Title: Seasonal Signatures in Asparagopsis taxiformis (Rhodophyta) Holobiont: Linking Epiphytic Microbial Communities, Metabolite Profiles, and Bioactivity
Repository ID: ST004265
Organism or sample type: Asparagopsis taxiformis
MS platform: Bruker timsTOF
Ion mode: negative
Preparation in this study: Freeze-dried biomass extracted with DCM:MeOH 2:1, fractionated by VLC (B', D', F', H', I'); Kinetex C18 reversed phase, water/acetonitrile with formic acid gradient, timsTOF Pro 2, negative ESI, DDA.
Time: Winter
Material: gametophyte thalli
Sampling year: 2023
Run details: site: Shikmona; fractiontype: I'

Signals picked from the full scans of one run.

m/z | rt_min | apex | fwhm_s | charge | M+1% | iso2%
524.4320 | 9.84 | 2.4e3 | 9 | - | - | -
540.2716 | 9.84 | 1.8e3 | 17 | - | - | -
560.2785 | 9.84 | 1.7e3 | 11 | - | - | -
456.2700 | 9.84 | 1.7e3 | 13 | - | - | -
170.8451 | 9.84 | 1.3e3 | 17 | - | - | -
652.2875 | 9.88 | 2.0e3 | 8 | - | - | -
421.1486 | 9.88 | 1.2e3 | 11 | - | - | -
915.5991 | 9.91 | 1.3e3 | 9 | - | - | -
311.2949 | 9.91 | 1.1e3 | 15 | - | - | -
466.3101 | 9.97 | 1.3e3 | 23 | - | - | -
536.1579 | 10.03 | 2.0e3 | 8 | - | - | -
591.4623 | 10.03 | 1.3e3 | 11 | - | - | -
445.3688 | 10.06 | 2.2e3 | 8 | - | - | -
925.5671 | 10.06 | 1.6e3 | 15 | - | - | -
421.2812 | 10.09 | 1.8e3 | 95 | - | - | -
326.2705 | 10.13 | 2.2e3 | 8 | - | - | -
239.0602 | 10.13 | 1.8e3 | 9 | - | - | -
716.5138 | 10.16 | 2.3e3 | 13 | - | - | -
807.5330 | 10.16 | 1.5e3 | 9 | - | - | -
488.2579 | 10.16 | 1.4e3 | 8 | - | - | -
626.2719 | 10.22 | 2.1e3 | 9 | - | - | -
456.2731 | 10.22 | 1.7e3 | 11 | - | - | -
435.2972 | 10.22 | 1.6e3 | 84 | - | - | -
366.3459 | 10.25 | 1.6e3 | 15 | - | - | -
591.3377 | 10.25 | 1.3e3 | 11 | - | - | -
913.5077 | 10.28 | 2.4e3 | 11 | - | - | -
378.2958 | 10.28 | 1.8e3 | 21 | - | - | -
294.1798 | 10.28 | 1.6e3 | 64 | - | - | -
366.2678 | 10.28 | 1.2e3 | 13 | - | - | -
887.4655 | 10.31 | 2.5e3 | 30 | - | - | -
911.5095 | 10.31 | 2.3e3 | 28 | - | - | -
733.5067 | 10.31 | 1.8e3 | 8 | - | - | -
297.2439 | 10.31 | 1.5e3 | 21 | - | - | -
641.3067 | 10.35 | 1.8e3 | 23 | - | - | -
429.2138 | 10.35 | 1.1e3 | 28 | - | - | -
517.2858 | 10.38 | 2.3e3 | 50 | - | - | -
287.2231 | 10.41 | 1.6e3 | 51 | - | - | -
716.5171 | 10.41 | 1.2e3 | 11 | - | - | -
656.4263 | 10.47 | 2.5e3 | 49 | - | - | -
885.5738 | 10.47 | 1.7e3 | 7 | - | - | -
171.1028 | 10.47 | 1.6e3 | 60 | - | - | -
526.3129 | 10.47 | 1.6e3 | 32 | - | - | -
976.6296 | 10.50 | 1.9e3 | 11 | - | - | -
421.1489 | 10.50 | 1.6e3 | 41 | - | - | -
899.4910 | 10.53 | 2.5e3 | 34 | - | - | -
699.5064 | 10.53 | 2.4e3 | 7 | - | - | -
961.6086 | 10.53 | 2.4e3 | 11 | - | - | -
614.3580 | 10.53 | 1.5e3 | 32 | - | - | -
311.1177 | 10.57 | 2.5e3 | 83 | - | - | -
363.1851 | 10.60 | 2.2e3 | 120 | - | - | -
172.9105 | 10.60 | 1.9e3 | 43 | - | - | -
367.2625 | 10.60 | 1.5e3 | 49 | - | - | -
130.9927 | 10.63 | 1.6e3 | 26 | - | - | -
277.1819 | 10.63 | 1.4e3 | 62 | - | - | -
750.3046 | 10.66 | 2.4e3 | 11 | - | - | -
897.4939 | 10.66 | 2.2e3 | 30 | - | - | -
365.2848 | 10.66 | 2.1e3 | 19 | - | - | -
695.4745 | 10.66 | 1.5e3 | 21 | - | - | -
433.2634 | 10.66 | 1.5e3 | 64 | - | - | -
549.4226 | 10.69 | 1.8e3 | 30 | - | - | -
198.8977 | 10.69 | 1.5e3 | 34 | - | - | -
311.2965 | 10.69 | 1.4e3 | 11 | - | - | -
236.1056 | 10.69 | 1.3e3 | 26 | - | - | -
451.4523 | 10.72 | 2.6e3 | 62 | - | - | -
487.2690 | 10.72 | 1.9e3 | 61 | - | - | -
601.3556 | 10.72 | 1.5e3 | 28 | - | - | -
325.1845 | 10.72 | 1.5e3 | 28 | - | - | -
141.0171 | 10.75 | 2.8e3 | 55 | - | - | -
515.2817 | 10.75 | 2.8e3 | 66 | - | - | -
510.2631 | 10.75 | 2.6e3 | 120 | - | - | -
732.3294 | 10.75 | 2.0e3 | 24 | - | - | -
199.1705 | 10.75 | 1.7e3 | 79 | - | - | -
591.4310 | 10.75 | 1.7e3 | 61 | - | - | -
817.5656 | 10.75 | 1.7e3 | 7 | - | - | -
751.5374 | 10.75 | 1.5e3 | 26 | - | - | -
606.4488 | 10.75 | 1.3e3 | 19 | - | - | -
198.8396 | 10.75 | 1.3e3 | 11 | - | - | -
804.5004 | 10.78 | 2.8e3 | 59 | 1 | 61 | -
766.4865 | 10.78 | 2.5e3 | 35 | - | - | -
365.2187 | 10.78 | 2.5e3 | 65 | - | - | -
993.4789 | 10.78 | 2.4e3 | 36 | - | - | -
446.2416 | 10.78 | 2.0e3 | 68 | - | - | -
831.5820 | 10.78 | 1.8e3 | 7 | - | - | -
815.5883 | 10.78 | 1.8e3 | 41 | - | - | -
555.3095 | 10.78 | 1.6e3 | 54 | - | - | -
877.5038 | 10.78 | 1.6e3 | 21 | - | - | -
553.3116 | 10.78 | 1.6e3 | 11 | - | - | -
171.1387 | 10.78 | 1.4e3 | 29 | - | - | -
554.3628 | 10.78 | 1.4e3 | 29 | - | - | -
732.5924 | 10.81 | 2.8e3 | 13 | - | - | -
611.3839 | 10.81 | 2.8e3 | 47 | - | - | -
746.3455 | 10.81 | 2.4e3 | 24 | - | - | -
720.5514 | 10.81 | 2.3e3 | 22 | - | - | -
598.3696 | 10.81 | 2.3e3 | 63 | - | - | -
718.7335 | 10.81 | 2.3e3 | 13 | 3 | 122 | -
773.6330 | 10.81 | 2.3e3 | 53 | 1 | 62 | -
669.6048 | 10.81 | 2.2e3 | 56 | - | - | -
915.4818 | 10.81 | 2.1e3 | 9 | - | - | -
174.0773 | 10.81 | 1.8e3 | 34 | - | - | -
455.2716 | 10.81 | 1.7e3 | 45 | - | - | -
713.4317 | 10.81 | 1.6e3 | 11 | - | - | -
129.0556 | 10.81 | 1.6e3 | 39 | - | - | -
779.5758 | 10.81 | 1.5e3 | 44 | - | - | -
755.4258 | 10.81 | 1.5e3 | 23 | - | - | -
671.2957 | 10.81 | 1.4e3 | 28 | - | - | -
969.4342 | 10.81 | 1.2e3 | 19 | - | - | -
719.8760 | 10.85 | 2.8e3 | 15 | - | - | -
718.9635 | 10.85 | 2.7e3 | 15 | - | - | -
232.9247 | 10.85 | 2.7e3 | 7 | - | - | -
719.0018 | 10.85 | 2.7e3 | 9 | - | - | -
718.6574 | 10.85 | 2.5e3 | 13 | - | - | -
719.8463 | 10.85 | 2.5e3 | 11 | - | - | -
718.9342 | 10.85 | 2.4e3 | 13 | - | - | -
719.7814 | 10.85 | 2.3e3 | 11 | - | - | -
618.2811 | 10.85 | 2.1e3 | 13 | - | - | -
979.4644 | 10.85 | 1.9e3 | 28 | - | - | -
742.6187 | 10.85 | 1.9e3 | 9 | - | - | -
705.4753 | 10.85 | 1.8e3 | 9 | - | - | -
904.4744 | 10.85 | 1.7e3 | 9 | - | - | -
868.4985 | 10.85 | 1.7e3 | 7 | - | - | -
645.5140 | 10.85 | 1.6e3 | 74 | - | - | -
725.4554 | 10.85 | 1.6e3 | 64 | - | - | -
611.4542 | 10.85 | 1.6e3 | 13 | - | - | -
103.0039 | 10.85 | 1.5e3 | 21 | - | - | -
914.5071 | 10.85 | 1.4e3 | 22 | - | - | -
719.6786 | 10.88 | 2.8e3 | 13 | - | - | -
320.9982 | 10.88 | 2.8e3 | 15 | - | - | -
845.6366 | 10.88 | 2.7e3 | 46 | 1 | 75 | -
383.1750 | 10.88 | 2.5e3 | 75 | - | - | -
679.4493 | 10.88 | 2.4e3 | 55 | - | - | -
418.3435 | 10.88 | 2.4e3 | 85 | - | - | -
755.5276 | 10.88 | 2.3e3 | 54 | 1 | 61 | -
647.3060 | 10.88 | 2.3e3 | 43 | - | - | -
719.9174 | 10.88 | 2.2e3 | 13 | - | - | -
719.9589 | 10.88 | 2.1e3 | 13 | - | - | -
718.5291 | 10.88 | 2.0e3 | 11 | 3 | 145 | -
720.1532 | 10.88 | 1.9e3 | 11 | 3 | 88 | -
718.4905 | 10.88 | 1.8e3 | 7 | - | - | -
765.5553 | 10.88 | 1.8e3 | 29 | - | - | -
731.4370 | 10.88 | 1.7e3 | 44 | - | - | -
540.3285 | 10.88 | 1.7e3 | 42 | - | - | -
625.3996 | 10.88 | 1.7e3 | 51 | - | - | -
502.4191 | 10.88 | 1.7e3 | 54 | - | - | -
705.5064 | 10.88 | 1.6e3 | 9 | - | - | -
801.5717 | 10.88 | 1.6e3 | 29 | - | - | -
719.4144 | 10.88 | 1.5e3 | 11 | 3 | 162 | -
724.4988 | 10.88 | 1.4e3 | 9 | - | - | -
704.9473 | 10.88 | 1.4e3 | 9 | - | - | -
705.9135 | 10.88 | 1.2e3 | 8 | - | - | -
585.3609 | 10.91 | 2.8e3 | 67 | - | - | -
124.9915 | 10.91 | 2.3e3 | 62 | - | - | -
717.5746 | 10.91 | 2.1e3 | 26 | - | - | -
728.6395 | 10.91 | 2.1e3 | 40 | - | - | -
935.4486 | 10.91 | 1.8e3 | 8 | - | - | -
749.5411 | 10.91 | 1.8e3 | 27 | - | - | -
742.6553 | 10.91 | 1.7e3 | 36 | - | - | -
121.0295 | 10.91 | 1.7e3 | 25 | - | - | -
710.2652 | 10.91 | 1.7e3 | 23 | - | - | -
569.2827 | 10.91 | 1.6e3 | 29 | - | - | -
692.5771 | 10.91 | 1.6e3 | 38 | - | - | -
657.3352 | 10.91 | 1.5e3 | 35 | - | - | -
738.4725 | 10.94 | 2.7e3 | 49 | - | - | -
578.4794 | 10.94 | 2.0e3 | 16 | - | - | -
691.5202 | 10.94 | 1.5e3 | 38 | - | - | -
421.1489 | 10.94 | 1.2e3 | 25 | - | - | -
466.0335 | 10.97 | 2.7e3 | 8 | - | - | -
284.2618 | 10.97 | 2.4e3 | 36 | - | - | -
425.1855 | 10.97 | 2.3e3 | 68 | - | - | -
123.9020 | 10.97 | 1.6e3 | 26 | - | - | -
114.9492 | 11.00 | 2.3e3 | 44 | - | - | -
709.4902 | 11.00 | 1.7e3 | 40 | - | - | -
511.2607 | 11.00 | 1.7e3 | 103 | - | - | -
531.3732 | 11.00 | 1.7e3 | 66 | - | - | -
614.3575 | 11.00 | 1.4e3 | 14 | - | - | -
345.2834 | 11.00 | 1.3e3 | 14 | - | - | -
735.5270 | 11.03 | 2.3e3 | 74 | - | - | -
596.3757 | 11.03 | 2.2e3 | 51 | - | - | -
654.6038 | 11.03 | 2.0e3 | 27 | - | - | -
763.5773 | 11.03 | 1.9e3 | 68 | - | - | -
421.2815 | 11.03 | 1.4e3 | 14 | - | - | -
550.3858 | 11.07 | 2.6e3 | 78 | - | - | -
239.0941 | 11.07 | 1.3e3 | 12 | - | - | -
1001.6399 | 11.09 | 2.7e3 | 9 | 1 | 51 | -
443.1416 | 11.09 | 2.4e3 | 82 | - | - | -
196.8428 | 11.09 | 2.2e3 | 58 | - | - | -
237.0987 | 11.09 | 2.1e3 | 80 | - | - | -
736.5286 | 11.09 | 1.8e3 | 60 | - | - | -
731.6282 | 11.09 | 1.7e3 | 46 | - | - | -
987.6254 | 11.09 | 1.7e3 | 7 | - | - | -
582.3590 | 11.09 | 1.6e3 | 77 | - | - | -
365.3423 | 11.09 | 1.5e3 | 18 | - | - | -
132.9234 | 11.09 | 1.2e3 | 12 | - | - | -
700.6095 | 11.09 | 1.2e3 | 12 | - | - | -
130.9928 | 11.09 | 1.2e3 | 12 | - | - | -
759.6176 | 11.12 | 2.8e3 | 71 | 1 | 65 | -
740.6407 | 11.12 | 2.4e3 | 34 | - | - | -
302.9883 | 11.12 | 2.1e3 | 12 | - | - | -
127.0014 | 11.12 | 2.0e3 | 28 | - | - | -
959.4944 | 11.12 | 1.3e3 | 7 | - | - | -
170.8451 | 11.15 | 2.6e3 | 75 | - | - | -
